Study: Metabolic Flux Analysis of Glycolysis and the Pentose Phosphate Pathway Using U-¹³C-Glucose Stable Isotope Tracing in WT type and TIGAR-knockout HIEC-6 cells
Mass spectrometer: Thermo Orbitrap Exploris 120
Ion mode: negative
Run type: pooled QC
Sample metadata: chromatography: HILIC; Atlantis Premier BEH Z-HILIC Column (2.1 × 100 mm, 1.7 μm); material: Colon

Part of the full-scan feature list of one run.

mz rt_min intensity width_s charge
223.020 1.76 7.4e4 29 -
305.023 1.76 6.3e4 29 -
156.963 1.76 5.5e4 3 -
375.924 1.77 2.3e4 28 -
241.119 1.78 5.9e4 6 1
187.885 1.78 2.6e4 28 -
250.951 1.80 1.2e5 4 -
167.939 1.80 3.0e4 28 -
236.003 1.81 2.8e4 4 -
261.016 1.81 2.5e4 5 -
176.039 1.81 1.2e5 5 1
290.894 1.81 3.6e4 29 -
192.959 1.81 2.5e4 28 -
229.930 1.82 1.2e5 29 -
210.931 1.83 6.2e4 28 -
163.018 1.83 4.5e4 4 -
204.066 1.85 4.5e4 5 1
292.997 1.85 4.5e4 4 1
193.072 1.85 4.4e4 4 -
232.869 1.85 2.8e4 29 -
265.050 1.86 2.9e4 4 -
211.929 1.88 1.3e5 28 -
289.897 1.89 5.0e4 29 -
208.061 1.89 3.6e4 5 -
370.923 1.90 3.1e4 26 -
158.082 1.91 2.6e4 5 -
398.982 1.91 2.5e4 24 -
213.926 1.92 4.7e4 28 -
349.076 1.95 8.4e4 4 1
352.051 1.96 3.5e4 4 -
244.897 1.97 3.3e4 15 1
291.181 1.97 3.0e4 6 -
393.963 1.98 3.6e4 20 -
212.927 1.98 3.5e4 29 -
216.880 2.01 4.6e4 11 -
243.899 2.02 1.5e5 13 -
299.006 2.02 6.1e4 26 -
217.960 2.02 5.4e4 30 -
214.783 2.02 3.6e4 17 -
265.050 2.02 2.9e4 6 -
174.968 2.02 2.9e4 28 -
316.979 2.03 4.6e4 25 -
218.876 2.03 2.9e4 12 -
387.026 2.03 3.3e4 29 -
173.882 2.03 2.9e4 13 -
317.977 2.04 7.1e4 28 -
174.992 2.04 4.7e4 26 -
222.077 2.04 2.9e4 5 -
182.013 2.05 9.8e4 4 -
245.895 2.05 5.9e4 13 -
192.856 2.05 5.5e4 14 -
217.878 2.05 4.3e4 14 -
334.091 2.05 3.4e4 4 1
171.885 2.06 8.7e4 14 -
190.859 2.06 8.1e4 14 -
198.904 2.06 4.3e4 13 -
216.781 2.06 3.4e4 18 -
174.829 2.07 6.1e4 18 -
195.855 2.07 5.2e4 17 -
197.852 2.08 6.3e4 18 -
199.850 2.08 4.2e4 18 -
165.837 2.09 6.6e4 12 -
163.840 2.09 6.3e4 13 -
239.913 2.10 4.5e4 41 -
300.106 2.10 2.8e4 4 -
238.913 2.11 2.3e5 42 -
237.916 2.11 6.0e4 39 -
203.946 2.11 4.2e4 18 -
344.006 2.11 2.7e4 8 -
348.986 2.12 7.6e4 10 -
162.934 2.12 4.6e4 22 -
324.016 2.12 3.4e4 8 -
303.081 2.13 3.5e4 4 -
283.011 2.13 3.4e4 6 -
320.965 2.13 2.9e4 6 -
174.113 2.13 2.4e4 3 -
281.009 2.13 2.1e5 7 -
321.958 2.13 9.9e4 5 1
234.007 2.13 9.6e4 6 1
346.980 2.13 8.5e4 6 -
244.100 2.13 3.1e4 3 -
284.030 2.13 2.9e4 6 -
299.133 2.13 2.7e4 6 -
329.092 2.13 2.7e4 2 -
158.046 2.13 2.6e4 6 -
164.984 2.13 2.6e4 8 -
336.892 2.13 2.4e4 4 -
285.134 2.13 2.3e4 5 -
299.935 2.14 2.3e5 4 1
322.061 2.14 1.9e5 7 1
201.996 2.14 1.5e5 3 -
176.895 2.14 7.8e4 7 -
190.068 2.14 5.4e4 3 -
246.994 2.14 5.4e4 3 -
262.049 2.14 5.3e4 6 -
333.031 2.14 3.6e4 2 -
317.139 2.14 3.6e4 9 -
328.011 2.14 3.0e4 4 -
185.911 2.14 2.4e4 3 -
255.124 2.14 2.4e4 6 -
203.087 2.15 2.1e5 4 -
297.939 2.15 1.9e5 4 1
342.029 2.15 1.2e5 5 1
236.023 2.15 1.0e5 5 1
316.890 2.15 1.0e5 6 1
201.071 2.15 8.7e4 4 -
296.937 2.15 7.6e4 5 -
385.070 2.15 7.3e4 4 1
303.931 2.15 5.5e4 4 -
306.083 2.15 5.0e4 8 -
303.989 2.15 4.8e4 5 -
391.125 2.15 4.3e4 4 -
220.007 2.15 3.7e4 3 -
273.134 2.15 2.8e4 6 -
262.997 2.15 2.6e4 6 -
299.021 2.16 1.2e5 8 -
165.069 2.16 1.0e5 4 -
269.139 2.16 9.8e4 5 -
284.005 2.16 4.0e4 6 -
170.082 2.16 2.7e4 6 -
338.890 2.16 2.5e4 6 -
196.910 2.16 2.4e4 3 -
324.957 2.16 2.4e4 3 -
183.066 2.16 2.3e4 4 -
204.064 2.16 6.9e4 6 -
258.963 2.16 2.8e4 6 -
256.966 2.17 8.2e4 7 -
243.160 2.18 1.0e5 5 -
204.942 2.18 8.7e4 20 -
328.078 2.18 3.6e4 8 -
316.987 2.19 7.7e4 8 1
227.104 2.19 4.8e4 6 -
160.038 2.20 8.8e4 2 -
161.022 2.20 8.6e4 2 -
159.042 2.20 3.4e4 2 -
157.039 2.20 2.8e4 2 -
255.968 2.20 2.8e4 4 -
288.979 2.20 2.8e4 2 -
304.979 2.20 1.7e5 36 -
271.940 2.20 5.4e4 3 -
211.919 2.20 4.4e4 4 -
317.977 2.20 3.5e4 5 -
274.977 2.20 2.4e4 9 -
211.929 2.21 6.4e4 4 -
229.930 2.21 4.3e4 4 -
288.899 2.21 2.6e4 3 -
299.006 2.22 2.7e4 3 -
290.068 2.22 2.3e4 3 -
244.985 2.23 2.6e4 6 -
370.079 2.24 4.2e4 8 -
333.122 2.24 3.2e4 5 -
399.151 2.24 2.3e4 4 -
308.051 2.24 4.2e4 8 -
213.150 2.24 2.8e4 30 -
393.134 2.24 2.3e4 4 -
388.061 2.25 1.7e5 4 1
267.091 2.25 1.5e5 3 1
293.042 2.25 8.0e4 5 -
364.282 2.25 5.5e4 3 1
160.007 2.25 3.0e4 5 -
280.155 2.25 2.6e4 11 -
361.141 2.25 2.5e4 2 -
270.005 2.25 2.4e4 5 -
221.031 2.25 2.3e4 6 -
293.176 2.26 2.5e5 6 1
248.023 2.26 2.4e5 5 1
153.031 2.26 2.1e5 3 1
380.097 2.26 9.2e4 4 -
361.105 2.26 6.3e4 4 -
231.099 2.26 5.1e4 3 -
287.994 2.26 4.5e4 7 -
166.984 2.26 3.8e4 5 -
221.984 2.26 3.2e4 8 -
183.041 2.26 3.0e4 3 -
271.228 2.26 2.9e4 6 -
383.116 2.26 2.5e4 3 -
222.982 2.27 2.5e5 4 1
365.167 2.27 2.4e5 4 1
253.144 2.27 2.3e5 7 1
265.037 2.27 2.1e5 7 1
359.150 2.27 2.0e5 4 1
202.038 2.27 1.7e5 5 1
265.951 2.27 1.7e5 4 1
265.148 2.27 1.6e5 6 1
353.078 2.27 1.4e5 4 -
298.129 2.27 1.4e5 14 -
263.954 2.27 1.4e5 3 -
308.045 2.27 1.1e5 6 1
262.952 2.27 9.7e4 4 -
236.105 2.27 9.3e4 6 1
192.911 2.27 8.6e4 4 -
343.172 2.27 7.7e4 4 1
309.173 2.27 7.2e4 7 1
156.084 2.27 7.0e4 4 -
221.155 2.27 6.8e4 6 1
198.954 2.27 6.7e4 4 -
231.135 2.27 6.5e4 5 -
285.000 2.27 6.1e4 6 -
240.992 2.27 5.9e4 5 -
310.022 2.27 4.7e4 6 -
269.946 2.27 3.8e4 4 -
328.151 2.27 3.7e4 3 -
315.894 2.27 3.6e4 4 -
168.012 2.27 3.4e4 3 -
317.890 2.27 3.3e4 4 -
360.107 2.27 3.2e4 4 -
187.109 2.27 3.2e4 4 -
227.978 2.27 2.9e4 3 -
277.145 2.27 2.8e4 7 -
250.046 2.27 2.6e4 5 -
294.027 2.27 2.5e4 3 -
325.184 2.27 2.3e4 5 -
313.097 2.28 1.6e5 4 1
336.110 2.28 1.1e5 4 -
272.099 2.28 8.6e4 7 1
249.136 2.28 7.2e4 3 -
312.996 2.28 7.1e4 4 -
228.064 2.28 5.8e4 5 -
353.200 2.28 3.7e4 6 1
273.112 2.28 3.6e4 4 -
359.071 2.28 3.4e4 3 -
213.009 2.28 3.3e4 5 -
269.212 2.28 3.0e4 70 -
276.932 2.28 2.8e4 3 -
294.093 2.28 5.3e4 7 -
290.161 2.28 3.8e4 4 -
257.139 2.28 3.4e4 8 -
389.091 2.28 2.6e4 4 -
264.032 2.28 2.4e4 6 -
225.150 2.29 2.8e4 7 -
229.013 2.29 2.7e4 5 -
290.032 2.30 4.6e4 7 -
376.096 2.30 4.4e4 7 -
187.061 2.30 4.4e4 4 -
389.049 2.32 6.4e4 5 -
172.098 2.33 4.7e4 4 -
388.051 2.33 3.2e4 4 -
217.878 2.34 2.5e4 8 -
155.046 2.35 1.3e5 5 1
189.034 2.35 1.2e5 5 1
252.088 2.35 7.5e4 5 1
288.959 2.35 5.9e4 5 1
274.011 2.35 4.5e4 5 -
299.006 2.35 3.5e4 7 -
393.963 2.35 2.7e4 7 -
271.037 2.35 2.7e4 4 -
211.929 2.36 1.2e5 6 -
197.852 2.36 5.5e4 7 -
223.020 2.36 5.0e4 7 -
317.977 2.36 4.7e4 7 -
229.930 2.36 4.6e4 7 -
211.919 2.36 4.5e4 7 -
244.954 2.36 4.1e4 4 -
199.850 2.36 3.5e4 10 -
305.023 2.36 3.5e4 7 -
245.951 2.36 2.3e4 4 -
271.940 2.37 5.8e4 7 -
195.855 2.37 4.6e4 8 -
210.931 2.37 4.5e4 6 -
213.926 2.37 4.3e4 6 -
288.899 2.37 3.6e4 6 -
305.979 2.37 3.0e4 6 -
214.783 2.37 3.0e4 7 -
167.939 2.37 2.6e4 7 -
316.978 2.37 2.4e4 7 -
168.836 2.38 2.2e5 15 -
172.830 2.38 2.2e5 15 -
242.078 2.38 1.9e5 4 1
163.840 2.38 1.2e5 9 -
190.859 2.38 8.9e4 8 -
163.040 2.38 3.5e4 8 -
212.927 2.38 2.7e4 6 -
216.781 2.38 2.6e4 7 -
181.051 2.38 1.9e5 8 -
165.837 2.38 1.0e5 10 -
171.885 2.38 6.0e4 8 -
192.856 2.38 6.0e4 8 -
167.834 2.39 3.4e4 10 -
318.001 2.39 2.8e4 5 -
247.953 2.40 7.8e4 5 -
290.002 2.40 7.2e4 4 -
308.972 2.40 5.7e4 4 -
203.963 2.40 3.4e4 5 -
249.948 2.40 3.2e4 6 -
284.928 2.40 2.3e4 4 -
372.005 2.40 2.3e4 3 -
248.951 2.41 2.3e5 7 -
189.971 2.41 1.5e5 7 -
287.902 2.41 1.4e5 6 -
289.899 2.41 6.0e4 6 -
235.997 2.41 4.8e4 4 -
225.904 2.41 3.6e4 6 -
314.921 2.41 3.2e4 4 -
250.928 2.41 2.9e4 6 -
383.947 2.42 5.9e4 4 -
320.952 2.42 3.5e4 4 -
250.995 2.42 3.3e4 4 -
153.995 2.42 2.7e4 5 -
321.950 2.43 2.0e5 4 -
150.917 2.43 7.3e4 7 -
356.928 2.43 4.5e4 4 -
302.988 2.43 2.7e4 5 -
384.947 2.43 8.5e4 4 -
223.909 2.43 6.3e4 6 -
191.968 2.43 5.9e4 6 -
264.877 2.43 5.7e4 8 -
178.928 2.43 3.4e4 4 -
152.894 2.43 3.0e4 5 -
385.943 2.43 2.9e4 5 -
276.962 2.43 2.5e4 4 -
285.977 2.44 2.3e5 4 1
275.037 2.44 1.6e5 4 -
251.926 2.44 9.7e4 5 -
262.952 2.44 7.9e4 4 -
277.032 2.44 7.3e4 4 -
382.022 2.44 6.8e4 3 -
355.003 2.44 6.7e4 4 -
276.034 2.44 6.6e4 4 -
229.903 2.44 6.5e4 5 -
272.099 2.44 6.2e4 5 -
301.062 2.44 5.9e4 4 -
219.995 2.44 5.1e4 3 -
231.900 2.44 4.9e4 7 -
220.992 2.44 4.2e4 3 -
312.996 2.44 3.8e4 4 -
231.135 2.44 3.8e4 4 -
240.992 2.44 3.6e4 5 -
367.091 2.44 3.3e4 4 -
228.064 2.44 3.3e4 5 -
233.898 2.44 3.1e4 7 -
294.093 2.44 3.0e4 7 -
384.018 2.44 2.9e4 4 -
269.874 2.44 2.7e4 6 -
290.032 2.44 2.6e4 6 -
391.061 2.44 2.6e4 2 -
345.096 2.44 2.5e4 6 -
161.851 2.44 2.4e4 6 -
306.049 2.45 2.2e5 6 -
288.076 2.45 1.9e5 6 1
188.046 2.45 1.6e5 5 -
265.037 2.45 1.3e5 7 1
383.020 2.45 1.2e5 4 -
202.038 2.45 1.1e5 4 -
299.138 2.45 1.1e5 3 1
353.078 2.45 1.0e5 3 -
265.951 2.45 1.0e5 4 -
381.095 2.45 1.0e5 3 1
359.150 2.45 9.8e4 3 1
365.167 2.45 7.8e4 3 -
267.949 2.45 7.5e4 4 -
204.034 2.45 6.8e4 4 -
254.148 2.45 4.4e4 7 -
192.070 2.45 4.3e4 3 -
267.876 2.45 4.0e4 7 -
265.879 2.45 3.9e4 7 -
185.911 2.45 3.4e4 4 -
343.172 2.45 3.3e4 3 -
188.056 2.45 3.1e4 3 -
158.046 2.45 2.9e4 3 -
277.145 2.45 2.6e4 6 -
186.023 2.45 2.3e4 2 -
247.026 2.46 2.1e5 5 -
293.176 2.46 2.1e5 6 1
248.023 2.46 1.7e5 5 1
222.982 2.46 1.7e5 5 -
263.954 2.46 1.1e5 3 -
269.139 2.46 9.4e4 6 1
196.903 2.46 7.6e4 7 -
308.044 2.46 7.0e4 5 -
336.110 2.46 5.8e4 3 -
162.059 2.46 5.7e4 3 -
156.084 2.46 5.6e4 4 -
168.013 2.46 5.0e4 5 -
190.043 2.46 4.9e4 5 -
213.010 2.46 4.6e4 4 -
374.058 2.46 3.8e4 5 -
180.034 2.46 3.5e4 3 -
361.105 2.46 3.1e4 3 -
292.977 2.46 2.8e4 4 -
353.200 2.46 2.7e4 6 -
269.946 2.46 2.5e4 4 -
310.022 2.46 2.4e4 8 -
192.955 2.46 2.3e4 8 -
236.953 2.47 1.3e5 12 -
316.890 2.47 1.2e5 5 1
157.037 2.47 9.0e4 3 -
314.992 2.47 8.7e4 6 1
372.133 2.47 6.5e4 3 -
196.028 2.47 6.5e4 3 -
300.045 2.47 6.1e4 4 1
321.038 2.47 6.0e4 3 -
201.071 2.47 4.6e4 5 -
287.994 2.47 4.5e4 7 -
177.903 2.47 3.3e4 7 -
187.061 2.47 3.1e4 6 -
257.139 2.47 2.8e4 7 -
344.051 2.47 2.5e4 3 -
331.953 2.47 1.9e5 3 -
333.950 2.47 1.2e5 4 1
176.895 2.47 1.0e5 6 -
